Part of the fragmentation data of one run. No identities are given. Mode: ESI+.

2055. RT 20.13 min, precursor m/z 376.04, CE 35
* 307.95 100

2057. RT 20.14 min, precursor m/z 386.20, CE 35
* 144.97 5
* 163.03 13
* 216.99 4
* 236.90 31
* 241.05 5
* 258.92 35
* 276.84 10
* 294.89 100
* 368.10 5
* 368.80 16

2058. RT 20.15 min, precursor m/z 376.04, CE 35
* 307.98 100

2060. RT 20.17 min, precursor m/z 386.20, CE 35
* 145.04 6
* 162.96 13
* 216.91 5
* 236.41 6
* 237.05 29
* 258.93 34
* 276.89 11
* 294.89 100
* 368.23 6
* 368.83 14

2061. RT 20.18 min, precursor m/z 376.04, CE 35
* 307.99 100

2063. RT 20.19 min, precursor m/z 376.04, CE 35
* 308.01 100

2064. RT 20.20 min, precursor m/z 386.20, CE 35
* 145.05 6
* 163.02 12
* 216.94 5
* 236.94 31
* 240.99 5
* 258.95 35
* 276.98 8
* 294.90 100
* 368.77 17

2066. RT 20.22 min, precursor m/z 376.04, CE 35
* 307.96 100

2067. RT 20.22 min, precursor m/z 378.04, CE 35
* 309.94 100

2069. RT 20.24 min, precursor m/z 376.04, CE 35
* 307.98 100

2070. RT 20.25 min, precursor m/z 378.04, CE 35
* 309.97 100

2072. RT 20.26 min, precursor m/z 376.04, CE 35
* 307.97 100

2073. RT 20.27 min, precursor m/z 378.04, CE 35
* 309.95 100

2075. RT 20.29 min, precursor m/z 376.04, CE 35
* 308.00 100

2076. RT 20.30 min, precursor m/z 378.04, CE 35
* 309.98 100

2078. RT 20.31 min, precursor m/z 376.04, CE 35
* 308.00 100

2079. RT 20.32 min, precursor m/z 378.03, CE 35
* 309.98 100

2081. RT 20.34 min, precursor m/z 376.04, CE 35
* 307.98 100

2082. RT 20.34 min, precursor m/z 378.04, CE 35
* 309.99 100

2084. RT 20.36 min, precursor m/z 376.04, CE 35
* 307.97 100

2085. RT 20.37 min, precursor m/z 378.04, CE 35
* 309.97 100

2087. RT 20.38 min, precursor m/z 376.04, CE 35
* 307.95 100

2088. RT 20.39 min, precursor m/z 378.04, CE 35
* 309.98 100

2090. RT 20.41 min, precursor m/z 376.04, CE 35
* 307.97 100

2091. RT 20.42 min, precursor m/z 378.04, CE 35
* 309.95 100

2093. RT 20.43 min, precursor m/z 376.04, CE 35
* 307.97 100

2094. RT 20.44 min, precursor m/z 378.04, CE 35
* 309.96 100

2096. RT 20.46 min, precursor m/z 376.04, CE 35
* 307.97 100

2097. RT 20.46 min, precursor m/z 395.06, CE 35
* 185.12 6
* 215.11 6
* 233.04 100
* 377.08 6

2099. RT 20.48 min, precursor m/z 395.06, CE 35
* 185.10 6
* 215.02 6
* 233.05 100
* 377.07 6

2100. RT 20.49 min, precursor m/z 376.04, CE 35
* 307.96 100

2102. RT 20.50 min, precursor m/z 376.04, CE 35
* 307.95 100

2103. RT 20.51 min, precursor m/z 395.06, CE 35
* 185.10 6
* 215.02 6
* 233.02 100
* 377.05 6

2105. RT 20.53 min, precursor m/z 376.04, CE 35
* 307.98 100

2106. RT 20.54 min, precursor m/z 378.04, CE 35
* 309.96 100

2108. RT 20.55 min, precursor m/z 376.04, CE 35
* 307.97 100

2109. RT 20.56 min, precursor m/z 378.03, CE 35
* 309.97 100

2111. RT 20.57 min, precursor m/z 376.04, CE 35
* 307.96 100

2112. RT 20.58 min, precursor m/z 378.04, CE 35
* 309.96 100

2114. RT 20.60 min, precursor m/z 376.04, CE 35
* 307.99 100

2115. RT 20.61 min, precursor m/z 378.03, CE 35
* 310.00 100

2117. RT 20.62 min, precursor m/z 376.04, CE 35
* 307.96 100

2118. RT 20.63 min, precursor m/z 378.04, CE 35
* 309.97 100

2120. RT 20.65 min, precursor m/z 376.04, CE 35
* 307.96 100

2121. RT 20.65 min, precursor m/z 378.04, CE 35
* 309.98 100

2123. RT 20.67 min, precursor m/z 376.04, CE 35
* 307.98 100

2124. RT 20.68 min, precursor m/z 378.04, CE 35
* 310.00 100

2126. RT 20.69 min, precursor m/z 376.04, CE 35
* 307.98 100

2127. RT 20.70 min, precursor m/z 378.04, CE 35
* 309.97 100

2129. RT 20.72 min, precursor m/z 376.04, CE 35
* 307.99 100

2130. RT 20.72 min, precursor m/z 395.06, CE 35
* 185.05 6
* 215.03 6
* 233.02 100
* 377.14 6

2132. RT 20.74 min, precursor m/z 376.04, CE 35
* 308.00 100

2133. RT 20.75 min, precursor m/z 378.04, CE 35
* 309.97 100

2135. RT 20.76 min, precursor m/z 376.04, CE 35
* 307.96 100

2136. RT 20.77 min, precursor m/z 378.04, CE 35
* 309.95 100

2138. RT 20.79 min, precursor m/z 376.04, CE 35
* 307.96 100

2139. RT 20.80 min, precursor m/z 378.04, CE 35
* 309.99 100

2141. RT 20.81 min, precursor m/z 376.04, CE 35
* 307.97 100

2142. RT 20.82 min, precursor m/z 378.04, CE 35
* 309.97 100

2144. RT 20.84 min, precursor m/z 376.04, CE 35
* 307.98 100

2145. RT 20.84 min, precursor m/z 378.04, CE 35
* 309.96 100

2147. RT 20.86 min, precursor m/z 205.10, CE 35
* 188.07 100

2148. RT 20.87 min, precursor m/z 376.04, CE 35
* 307.98 100

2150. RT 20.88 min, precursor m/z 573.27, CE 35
* 188.08 47
* 205.15 100

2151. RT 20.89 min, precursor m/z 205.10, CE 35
* 188.08 100

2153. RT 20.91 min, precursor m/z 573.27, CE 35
* 188.09 50
* 205.06 100

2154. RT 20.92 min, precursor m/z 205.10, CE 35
* 188.09 100

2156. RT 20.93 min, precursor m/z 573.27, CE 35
* 188.18 53
* 205.07 100

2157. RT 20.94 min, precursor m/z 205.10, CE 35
* 188.09 100

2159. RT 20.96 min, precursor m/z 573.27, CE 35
* 188.07 57
* 205.07 100

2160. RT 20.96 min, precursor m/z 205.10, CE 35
* 188.09 100

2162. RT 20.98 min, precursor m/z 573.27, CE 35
* 188.09 50
* 205.06 100

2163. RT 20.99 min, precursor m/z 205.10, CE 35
* 188.09 100

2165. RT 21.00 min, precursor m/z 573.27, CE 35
* 188.12 53
* 205.08 100

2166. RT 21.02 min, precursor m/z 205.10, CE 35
* 188.11 100

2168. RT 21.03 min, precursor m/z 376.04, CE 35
* 307.96 100

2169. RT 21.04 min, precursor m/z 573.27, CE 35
* 188.19 65
* 205.13 100
* 287.34 10
* 393.28 38
* 411.19 61
* 427.23 7
* 441.11 7
* 529.24 9
* 543.19 11
* 555.24 20

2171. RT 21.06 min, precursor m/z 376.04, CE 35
* 307.97 100

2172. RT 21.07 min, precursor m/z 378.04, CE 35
* 309.97 100

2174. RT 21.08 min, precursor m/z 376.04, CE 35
* 307.96 100

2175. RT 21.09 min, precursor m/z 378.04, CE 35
* 309.99 100

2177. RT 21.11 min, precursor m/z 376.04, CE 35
* 307.99 100

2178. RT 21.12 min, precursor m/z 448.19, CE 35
* 259.16 100
* 277.27 10
* 284.14 51
* 301.18 69
* 302.13 8
* 319.18 32
* 388.27 8
* 406.17 47
* 430.16 46
* 431.15 11

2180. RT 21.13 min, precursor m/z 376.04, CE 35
* 307.98 100

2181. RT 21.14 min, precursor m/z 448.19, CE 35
* 259.16 100
* 277.21 9
* 284.15 48
* 301.16 64
* 302.12 10
* 319.14 29
* 388.30 8
* 406.20 46
* 430.22 46
* 431.20 12

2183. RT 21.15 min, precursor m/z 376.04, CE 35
* 307.96 100

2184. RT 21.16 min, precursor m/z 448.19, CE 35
* 259.17 100
* 277.14 10
* 284.15 49
* 301.20 66
* 302.13 9
* 319.21 31
* 388.19 8
* 406.21 48
* 430.21 48
* 431.27 13

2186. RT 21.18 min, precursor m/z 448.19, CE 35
* 259.16 100
* 277.23 10
* 284.14 50
* 301.15 65
* 302.04 10
* 319.22 31
* 388.16 9
* 406.19 49
* 430.21 44
* 431.27 13

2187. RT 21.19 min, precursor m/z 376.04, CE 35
* 307.96 100

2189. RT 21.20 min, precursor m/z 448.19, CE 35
* 259.17 100
* 277.20 8
* 284.15 52
* 301.20 68
* 302.14 9
* 319.17 33
* 388.28 9
* 406.21 49
* 430.22 44
* 431.26 13

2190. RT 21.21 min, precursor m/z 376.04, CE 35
* 308.00 100

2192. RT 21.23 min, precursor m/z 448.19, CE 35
* 259.14 100
* 277.18 9
* 284.11 51
* 301.16 66
* 302.12 11
* 319.19 32
* 388.25 9
* 406.21 47
* 430.20 46
* 431.25 13

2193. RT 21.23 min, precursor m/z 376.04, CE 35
* 307.96 100

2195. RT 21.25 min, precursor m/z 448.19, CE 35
* 259.16 100
* 277.25 10
* 284.13 51
* 301.20 67
* 302.21 8
* 319.18 31
* 388.19 8
* 406.28 47
* 430.21 47
* 431.20 12

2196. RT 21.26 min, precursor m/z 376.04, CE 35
* 307.97 100

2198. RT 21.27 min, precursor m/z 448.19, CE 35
* 259.17 100
* 277.25 9
* 284.11 54
* 301.20 68
* 302.11 8
* 319.18 30
* 388.16 8
* 406.16 49
* 430.22 45
* 431.21 14

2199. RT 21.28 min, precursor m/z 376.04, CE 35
* 307.95 100

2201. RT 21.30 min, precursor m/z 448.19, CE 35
* 259.17 100
* 277.23 10
* 284.13 53
* 301.15 67
* 302.16 10
* 319.22 31
* 388.29 8
* 406.20 46
* 430.21 47
* 431.19 13

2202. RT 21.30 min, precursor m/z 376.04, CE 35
* 307.97 100

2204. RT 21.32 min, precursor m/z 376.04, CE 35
* 307.95 100

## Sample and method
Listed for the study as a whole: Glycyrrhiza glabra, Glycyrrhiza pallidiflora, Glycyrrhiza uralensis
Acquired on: LTQ-FT (Thermo Fisher Scientific)
Sample: isolate: KDRI2022_SE34_GP0001; organism: Glycyrrhiza pallidiflora; tissue: leaf
Dataset: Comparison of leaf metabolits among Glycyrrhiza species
